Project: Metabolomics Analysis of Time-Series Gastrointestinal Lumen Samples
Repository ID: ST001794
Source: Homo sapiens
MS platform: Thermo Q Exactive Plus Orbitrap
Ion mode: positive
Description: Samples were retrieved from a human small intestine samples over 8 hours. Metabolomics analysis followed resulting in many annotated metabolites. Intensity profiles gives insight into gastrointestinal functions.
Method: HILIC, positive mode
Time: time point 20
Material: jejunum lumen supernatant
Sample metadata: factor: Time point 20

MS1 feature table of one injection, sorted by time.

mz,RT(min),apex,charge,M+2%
332.2802,1.07,1.9e6,1,-
107.0857,1.07,1.8e6,-,-
256.2640,1.07,1.7e6,-,-
125.0964,1.07,1.7e6,-,-
305.2119,1.07,1.2e6,1,-
347.2912,1.07,1.0e6,-,-
152.1073,1.07,8.9e5,-,-
239.1284,1.07,8.4e5,-,-
352.2464,1.07,8.0e5,-,-
323.2223,1.07,6.8e5,-,-
163.0756,1.07,6.6e5,-,-
171.1019,1.07,5.9e5,-,-
95.0493,1.07,5.5e5,-,-
306.1919,1.07,5.3e5,-,-
111.0807,1.07,5.0e5,-,-
312.2541,1.07,4.7e5,-,-
219.1959,1.07,3.9e5,-,-
384.2751,1.07,3.9e5,-,-
397.3796,1.07,3.5e5,-,-
330.2648,1.07,3.4e5,-,-
287.2013,1.07,2.9e5,-,-
137.0964,1.07,2.9e5,-,-
97.1014,1.07,2.9e5,-,-
127.1121,1.07,2.8e5,-,-
293.1963,1.07,2.5e5,-,-
284.1862,1.07,2.4e5,-,-
189.1126,1.07,2.1e5,-,-
191.1798,1.07,7.8e5,-,-
360.3117,1.07,6.0e5,-,-
361.3059,1.07,4.9e5,-,-
424.1514,1.07,4.9e5,-,-
173.1177,1.07,4.1e5,-,-
217.1076,1.07,3.9e5,-,-
458.3484,1.07,3.4e5,-,-
352.3069,1.07,3.2e5,-,-
345.2044,1.07,2.7e5,-,-
438.3798,1.07,2.7e5,-,-
297.2432,1.07,2.6e5,-,-
326.3063,1.07,2.5e5,-,-
93.8287,1.07,1.9e5,-,-
445.3650,1.07,1.8e5,-,-
184.1336,1.07,1.7e5,-,-
296.2075,1.07,1.7e5,-,-
179.0642,1.07,1.7e5,-,-
225.1490,1.07,1.6e5,-,-
354.1013,1.08,2.2e6,1,-
421.2916,1.08,1.9e6,1,-
325.2380,1.08,1.4e6,-,-
376.3065,1.08,1.2e6,1,-
370.2962,1.08,7.7e5,1,-
235.1546,1.08,7.0e5,-,-
101.0599,1.08,5.1e5,-,-
274.1443,1.08,4.1e5,-,-
376.2342,1.08,2.7e5,-,-
252.1811,1.08,2.7e5,-,-
334.2234,1.08,2.7e5,-,-
424.3638,1.08,2.1e5,-,-
393.2603,1.08,1.8e5,-,-
220.2064,1.08,1.7e5,-,-
415.3903,1.09,1.2e6,1,-
336.3269,1.09,1.1e6,-,-
136.0219,1.09,9.7e5,-,-
422.3748,1.09,9.3e5,-,-
298.2748,1.09,8.2e5,1,-
343.3326,1.09,6.4e5,-,-
217.1626,1.09,5.3e5,-,-
221.1389,1.09,4.5e5,-,-
280.2642,1.09,4.4e5,-,-
238.1657,1.09,2.7e5,-,-
356.2802,1.09,2.5e5,-,-
482.4059,1.09,2.5e5,-,-
293.2115,1.09,1.8e5,-,-
206.1911,1.09,1.7e5,-,-
342.2647,1.09,1.6e5,-,-
74.0966,1.10,2.3e6,-,-
200.2013,1.10,2.1e6,1,-
77.0388,1.10,1.6e6,-,-
285.1240,1.10,3.8e5,-,-
374.2908,1.10,3.2e5,-,-
331.1296,1.11,2.2e6,1,-
131.1070,1.11,1.3e6,-,-
252.2176,1.11,1.0e6,-,-
73.0649,1.11,1.0e6,-,-
256.2277,1.11,9.2e5,-,-
370.3323,1.11,2.6e5,-,-
301.2855,1.11,2.5e5,-,-
447.3799,1.11,2.2e5,-,-
186.1856,1.11,2.2e5,-,-
225.1965,1.11,2.1e5,-,-
307.1297,1.11,2.0e5,-,-
490.3750,1.11,2.0e5,-,-
270.2433,1.11,1.9e5,-,-
265.1222,1.11,1.6e5,-,-
149.0601,1.12,7.8e5,1,-
346.2596,1.12,5.5e5,-,-
211.0972,1.12,5.0e5,-,-
257.2229,1.12,4.7e5,-,-
318.2283,1.12,4.7e5,-,-
629.2257,1.12,3.4e5,-,-
240.1810,1.12,3.2e5,-,-
